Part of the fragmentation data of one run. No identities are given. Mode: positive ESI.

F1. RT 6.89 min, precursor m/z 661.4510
Ion m/z    norm. int.
=====================
661.4504   1000
157.0999   5

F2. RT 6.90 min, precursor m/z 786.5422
Ion m/z    norm. int.
=====================
786.5414   1000
757.5184   25
758.0213   18
756.5105   14
661.4500   9
117.0645   7
661.9532   7
760.8364   6
757.0163   6
761.1778   6
758.5231   5
761.5013   5
175.1125   5

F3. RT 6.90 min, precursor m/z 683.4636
Ion m/z    norm. int.
=====================
683.4632   1000
663.4402   25
663.7705   19
672.4424   15
157.0995   10
664.1085   10
680.0877   9
672.9453   9
680.4250   8
658.7688   7
662.9468   6
680.7559   6
215.1452   6
634.7399   6
673.4380   6
681.0961   5
634.0734   5
661.4468   5
662.4454   5
659.4381   5
625.0854   5
654.4435   5
661.9524   5

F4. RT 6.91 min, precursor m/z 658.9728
Ion m/z    norm. int.
=====================
655.9515   1000
640.4280   975
157.0996   974
655.4507   813
640.9308   748
656.4513   460
641.4285   292
215.1465   256
371.2358   204
429.2820   194
656.9523   193
634.4132   184
206.1216   177
487.3179   160
634.0789   152
99.0515    152

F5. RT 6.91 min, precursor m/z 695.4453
Ion m/z    norm. int.
=====================
661.4504   1000
661.9517   819
662.4537   403
662.9558   133
691.9778   59
693.1230   35
663.4559   32
692.7855   28
693.4545   22
692.4752   22

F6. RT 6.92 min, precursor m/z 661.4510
Ion m/z    norm. int.
=====================
661.4506   1000
640.4270   6
157.0998   6

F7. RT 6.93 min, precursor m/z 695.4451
Ion m/z    norm. int.
=====================
661.4503   1000
661.9523   819
662.4538   407
691.9763   131
662.9562   124
692.4746   49
663.4573   33
691.4771   33
693.1274   21

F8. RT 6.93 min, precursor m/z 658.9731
Ion m/z    norm. int.
=====================
157.0997   1000
640.4282   978
640.9315   806
655.9525   628
655.4506   470
656.4529   303
215.1470   281
641.4320   241
634.4117   196
429.2747   184
371.2321   184
99.0520    175
634.0828   155
177.0975   146

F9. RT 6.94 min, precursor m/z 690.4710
Ion m/z    norm. int.
=====================
690.4719   1000
661.4500   353
661.9524   202
662.4532   59
688.1205   26
688.4537   25
688.7903   19
687.4471   16
662.9530   11
157.1002   10

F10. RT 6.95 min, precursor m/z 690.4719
Ion m/z    norm. int.
=====================
690.4722   1000
661.4505   201
661.9531   119
662.4533   28
688.4535   21
688.1198   18
688.7869   11
687.4439   10
157.0998   9
662.9579   9

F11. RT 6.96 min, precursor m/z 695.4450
Ion m/z    norm. int.
=====================
661.4506   1000
661.9526   792
691.9771   361
662.4538   352
692.4794   137
662.9563   129
691.4731   93
692.9805   34
663.4610   33
693.4645   27
692.7926   21
693.1244   20

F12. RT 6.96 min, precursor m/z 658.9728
Ion m/z    norm. int.
=====================
640.4315   1000
157.0998   936
640.9294   736
655.4487   340
99.0510    328
655.9487   315
641.4298   285
371.2340   256
656.4552   229
215.1457   220
634.0803   214
206.1217   199
634.4162   169
115.0483   158

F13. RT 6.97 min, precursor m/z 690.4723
Ion m/z    norm. int.
=====================
690.4716   1000
661.4496   82
661.9524   43
688.4543   18
688.1223   13
662.4544   13
157.1005   10
688.7857   9
687.4408   7

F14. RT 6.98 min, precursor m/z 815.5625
Ion m/z    norm. int.
=====================
815.5627   1000
786.5419   315
787.0432   222
787.5455   84
785.5323   43
786.0339   27
788.0459   23
795.5303   17
795.1989   16
779.0276   12
794.8602   12
175.1124   12
690.4752   10
778.5292   9
690.9719   9
117.0635   8
661.4509   8
734.4962   8
811.8414   7
812.5156   7
797.5290   7
661.9496   7
812.5461   7
779.5316   7
734.9978   7

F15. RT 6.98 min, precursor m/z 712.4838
Ion m/z    norm. int.
=====================
712.4846   1000
709.4805   27
709.7325   24
709.9854   19
710.4810   14
710.2359   14
157.0990   11
688.4531   9
709.1030   9
683.4557   7
688.7892   7
682.7880   6
661.4423   6
710.7332   6
683.1280   5
688.1246   5

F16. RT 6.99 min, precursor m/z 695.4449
Ion m/z    norm. int.
=====================
691.9761   1000
661.4502   478
661.9520   390
692.4781   328
691.4732   236
662.4528   207
692.9786   86
662.9569   73
690.9735   55
693.4658   37
692.7891   29
673.7809   22
663.4572   22
693.1275   20

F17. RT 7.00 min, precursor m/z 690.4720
Ion m/z    norm. int.
=====================
690.4717   1000
661.4511   18
661.9510   11
688.4565   9
157.0999   8
688.1244   7
688.7909   7

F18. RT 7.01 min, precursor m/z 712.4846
Ion m/z    norm. int.
=====================
712.4850   1000
709.7373   23
709.9861   22
709.4808   17
710.2274   14
688.4607   10
683.4557   9
688.7920   9
683.1185   9
701.4665   8
710.4684   8
688.1219   8
157.1023   8
682.7926   7
710.7326   6
701.9592   6
663.7788   5

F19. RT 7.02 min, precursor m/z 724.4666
Ion m/z    norm. int.
=====================
690.4718   1000
690.9733   863
691.4743   422
691.9757   149
685.4373   77
722.4733   38
692.4783   35
722.1428   34
720.9961   33
686.4399   33
721.4843   25

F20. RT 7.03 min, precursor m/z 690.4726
Ion m/z    norm. int.
=====================
690.4722   1000
157.1007   7
669.4486   5

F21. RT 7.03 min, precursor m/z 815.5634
Ion m/z    norm. int.
=====================
815.5634   1000
786.5416   48
787.0446   27
785.5326   16
690.4734   13
787.5426   12
786.0355   11
117.0643   7
691.4716   7
690.9793   7
795.1964   6
795.5275   6
175.1129   5

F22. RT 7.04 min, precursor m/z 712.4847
Ion m/z    norm. int.
=====================
712.4843   1000
710.2383   29
709.9809   27
709.4826   26
709.7376   25
157.0991   20
710.4777   17
683.1171   15
682.7880   13
688.1208   11
710.9745   10
683.4648   8
653.7626   7
709.1094   7
215.1458   7
688.4551   7
663.4426   7
177.0981   7
692.7840   7
701.4609   7
701.9587   7
708.8092   6
693.4659   6
688.7929   6
653.4224   5
683.7904   5
710.7469   5
690.4683   5

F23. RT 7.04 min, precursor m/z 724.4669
Ion m/z    norm. int.
=====================
690.4724   1000
690.9738   773
691.4753   435
691.9771   139
720.9954   64
685.4382   58
692.4764   38
722.4776   32
722.1445   31
686.4380   30
722.8108   25
721.4929   24
720.4941   20

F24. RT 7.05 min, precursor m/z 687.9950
Ion m/z    norm. int.
=====================
685.4391   1000
686.4411   650
684.9730   490
157.0997   393
684.4700   382
669.4476   352
669.9520   178
215.1474   129
99.0511    128
668.1089   114
206.1208   110
668.4429   99
685.2148   76
685.0963   75
685.9725   70
371.2327   67
670.4500   66

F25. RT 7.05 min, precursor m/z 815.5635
Ion m/z    norm. int.
=====================
815.5631   1000
786.5400   20
690.4734   11
785.5345   10
786.0400   10
690.9772   9
787.0447   8
117.0640   7
175.1120   5
813.5375   5

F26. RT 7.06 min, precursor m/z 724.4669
Ion m/z    norm. int.
=====================
690.4719   1000
690.9741   806
691.4750   427
691.9771   153
720.9972   115
685.4366   59
721.4962   49
692.4784   41
722.4790   34
720.4969   32
722.1450   29
722.8104   27
686.4410   26

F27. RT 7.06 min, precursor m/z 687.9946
Ion m/z    norm. int.
=====================
685.4383   1000
686.4410   533
157.0999   454
684.9714   369
684.4709   299
669.4473   287
669.9532   208
215.1475   138
670.4542   129
99.0515    104
668.4391   79
663.4426   73
429.2774   65
684.7162   62
685.9708   58
371.2337   57
685.0969   55
663.7811   53

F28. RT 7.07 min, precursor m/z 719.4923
Ion m/z    norm. int.
=====================
719.4940   1000
690.4730   490
690.9735   292
691.4751   86
717.1464   84
716.8112   81
717.4802   66
717.8144   36
691.9775   19
157.1004   10

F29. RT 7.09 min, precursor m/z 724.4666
Ion m/z    norm. int.
=====================
690.4714   1000
690.9727   807
691.4761   395
720.9979   359
691.9762   149
721.4987   136
720.4987   98
685.4396   89
722.4761   56
722.1443   50
686.4382   39
722.8186   37
692.4769   37
721.9978   28
719.9965   21

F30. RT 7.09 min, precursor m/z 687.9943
Ion m/z    norm. int.
=====================
685.4380   1000
686.4415   544
157.1000   348
684.9696   259
684.4662   218
669.4478   198
669.9544   119
99.0514    95
215.1471   95
177.0974   91
668.4445   78
668.1127   66
668.7809   56
670.4521   56
206.1213   55
371.2316   54
684.7159   51
685.0892   51

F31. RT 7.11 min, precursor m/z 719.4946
Ion m/z    norm. int.
=====================
719.4937   1000
690.4725   116
690.9747   74
717.1460   57
716.8114   48
717.4796   39
691.4778   24
717.8105   18
157.1002   12

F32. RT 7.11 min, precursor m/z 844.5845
Ion m/z    norm. int.
=====================
844.5846   1000
815.5630   459
841.9169   408
816.0649   338
842.2505   338
841.5829   320
842.5847   177
816.5674   129
842.9214   83
840.8389   48
822.5701   46
814.5528   45
815.0589   40
822.2357   38
822.9026   36
817.0684   32
841.2469   32
841.0832   30
823.2446   23
840.9159   21
840.5848   19
841.3300   18
807.5493   18
719.4904   17
690.4756   16
764.0208   15
823.5760   14
690.9739   14

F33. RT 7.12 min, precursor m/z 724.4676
Ion m/z    norm. int.
=====================
690.4727   1000
720.9992   955
690.9749   842
691.4768   409
721.4996   375
720.4968   269
685.4387   148
691.9769   132
722.4807   91
722.1459   90
722.0002   88
722.8113   73
686.4391   64
719.9942   48
702.4678   47
702.1257   43
692.4806   41
721.8112   27
702.8024   24

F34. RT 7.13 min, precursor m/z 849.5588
Ion m/z    norm. int.
=====================
815.5626   1000
816.0640   791
816.5670   514
846.0899   458
845.5875   419
817.0661   194
846.5933   132
814.5571   118
815.0617   85
845.0849   61
817.5661   60
763.5196   45
847.0906   35
764.0183   31
822.9020   29
823.2350   27
849.5681   26
799.8678   24
719.9912   23
764.5251   22
799.5395   21

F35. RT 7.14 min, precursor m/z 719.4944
Ion m/z    norm. int.
=====================
719.4940   1000
717.1456   42
690.4723   33
716.8107   31
717.4804   31
690.9738   18
717.8128   15
157.0997   9
691.4760   6

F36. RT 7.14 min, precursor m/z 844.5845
Ion m/z    norm. int.
=====================
844.5847   1000
841.9182   284
815.5629   236
841.5829   218
842.2527   207
816.0649   152
842.5858   129
842.9193   60
816.5675   56
840.8373   35
822.5692   33
814.5547   29
841.0840   23
822.9033   19
815.0601   19
840.5866   19
841.2426   18
817.0712   18
719.9933   17
822.2397   16
785.1929   14
175.1122   12
799.8661   12
719.4892   11
840.9116   10
841.3323   10
823.2361   10
800.5368   9

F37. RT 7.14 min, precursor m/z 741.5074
Ion m/z    norm. int.
=====================
741.5074   1000
717.1458   52
716.8116   51
717.4781   33
739.4684   21
717.8079   19
738.4604   15
718.1431   13
738.8026   11
738.4991   11
157.1006   11
739.0165   11
723.9941   10
739.1383   10
682.7917   8
738.9500   7
738.1314   7
692.7968   7
712.4832   7
724.2523   6
721.4808   6
739.2661   6
206.1204   6
713.4824   6
722.4872   6
709.4854   6
678.4479   6
702.1322   5

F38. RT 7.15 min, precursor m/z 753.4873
Ion m/z    norm. int.
=====================
719.4938   1000
719.9955   853
720.4968   449
751.1702   338
751.5034   251
750.8356   237
720.9987   170
751.8400   117
750.0168   56
721.5021   42
731.8207   32
750.5086   30

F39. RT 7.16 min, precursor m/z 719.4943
Ion m/z    norm. int.
=====================
719.4944   1000
717.1462   21
716.8132   19
717.4824   18
717.8119   8
157.1002   8
690.4750   6

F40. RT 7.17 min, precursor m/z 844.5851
Ion m/z    norm. int.
=====================
844.5847   1000
841.9172   216
842.2522   179
841.5828   156
842.5860   98
815.5635   89
816.0663   69
842.9212   46
816.5648   27
840.8372   22
822.5684   20
719.4952   18
814.5508   16
822.2339   15
841.0872   15
822.9003   14
840.5837   13
785.1960   13
719.9952   13
841.2446   12
815.0604   11
841.3278   10
784.8577   10
785.5291   9
840.9113   8
799.8729   8
799.5366   8
800.1995   7

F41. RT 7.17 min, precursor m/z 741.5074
Ion m/z    norm. int.
=====================
741.5067   1000
717.1448   50
716.8112   43
717.4815   33
157.1000   23
739.4562   14
717.8170   14
738.7914   14
738.1224   13
739.4982   12
722.1513   11
738.4883   11
730.4807   11
737.8237   11
737.4985   11
739.1331   11
739.0112   10
687.4574   9
713.4951   9
682.7854   9
739.2600   8
697.7942   8
721.8276   8
719.4827   7
215.1463   7
722.8030   7
724.4958   7
738.0170   7

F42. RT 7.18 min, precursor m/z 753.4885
Ion m/z    norm. int.
=====================
719.4938   1000
719.9954   893
720.4972   483
751.1700   267
750.8348   229
751.5043   219
720.9982   178
751.8382   113
750.0183   85
721.5004   40
750.5140   37
749.5178   26

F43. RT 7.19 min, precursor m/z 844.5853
Ion m/z    norm. int.
=====================
844.5854   1000
841.9187   174
841.5842   130
842.2531   128
842.5869   77
815.5618   41
842.9227   30
816.0674   26
840.8375   19
822.5708   16
719.9937   14
719.4923   14
841.0845   13
814.5592   12
822.2391   12
815.0595   12
822.9020   11
840.5810   10
785.1941   10
841.2446   10
785.5278   10
784.8616   9
841.3336   8
823.2372   8
816.5638   7
800.2039   7
785.8633   7
117.0648   7

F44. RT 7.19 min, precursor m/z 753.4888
Ion m/z    norm. int.
=====================
719.4935   1000
719.9957   867
720.4965   451
751.1711   241
751.5036   202
750.8348   183
720.9987   164
750.0200   133
751.8378   80
721.4981   57
750.5167   57
749.5200   46

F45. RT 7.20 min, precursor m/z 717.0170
Ion m/z    norm. int.
=====================
713.9953   1000
157.1001   826
713.4932   703
714.4977   416
698.4715   313
715.2199   263
698.9722   262
215.1473   207
99.0508    197
714.9890   194
715.4734   147
429.2764   135
699.4724   133
206.1216   125
115.0487   119

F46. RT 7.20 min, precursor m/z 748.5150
Ion m/z    norm. int.
=====================
748.5154   1000
719.4940   573
719.9957   377
720.4980   127
721.0022   27
746.5020   21
157.0998   15
702.4716   13
746.8295   12
713.4917   12
746.1613   12

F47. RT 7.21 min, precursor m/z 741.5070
Ion m/z    norm. int.
=====================
741.5065   1000
716.8110   59
717.1456   57
717.4797   38
157.1005   30
721.8187   30
739.4722   28
738.4627   25
721.4796   25
739.1308   21
738.7554   21
687.7845   19
739.0128   19
722.1484   18
739.2524   17
719.4935   16
717.8147   16
704.4678   15
738.7062   14
215.1484   11
738.1929   11
739.7546   11
371.2315   10
678.1213   10
730.4838   10
737.8238   10
738.1213   10
688.1315   10

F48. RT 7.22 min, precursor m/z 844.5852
Ion m/z    norm. int.
=====================
844.5847   1000
841.9172   151
842.2518   113
841.5828   110
842.5855   59
842.9188   24
840.8382   16
815.5624   14
785.1915   13
822.5709   12
822.9059   12
841.0853   11
719.4954   11
719.9961   11
785.5275   10
840.5854   9
784.8643   9
816.0671   9
841.2462   8
822.2378   8
117.0643   7
175.1117   7
819.2160   7
823.2366   6
814.5573   6
815.0585   6
818.8827   6
720.4926   6

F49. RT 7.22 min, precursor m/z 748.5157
Ion m/z    norm. int.
=====================
748.5153   1000
719.4940   364
719.9957   229
720.4971   82
746.4995   16
157.1000   13
720.9950   11
746.1637   9
727.1534   8

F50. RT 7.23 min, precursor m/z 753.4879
Ion m/z    norm. int.
=====================
719.4934   1000
719.9955   792
720.4975   397
750.0190   298
751.1703   227
750.8351   178
720.9984   169
751.5035   150
750.5208   131
749.5192   95
751.8373   70
721.4999   37
751.0219   30
736.4979   22
736.1636   22

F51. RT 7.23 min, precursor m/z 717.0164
Ion m/z    norm. int.
=====================
157.0997   1000
713.4926   962
713.9948   912
714.4988   469
698.4698   435
698.9769   331
206.1225   264
99.0514    242
215.1468   231
715.4666   226
714.9757   209
177.0973   203
429.2794   198
487.3188   168
714.1216   164
715.2157   161

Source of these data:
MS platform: impact HD
Material: bacterial culture extract
Run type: medium control
Medium: Nutrient Broth
Time: 48 h
Title: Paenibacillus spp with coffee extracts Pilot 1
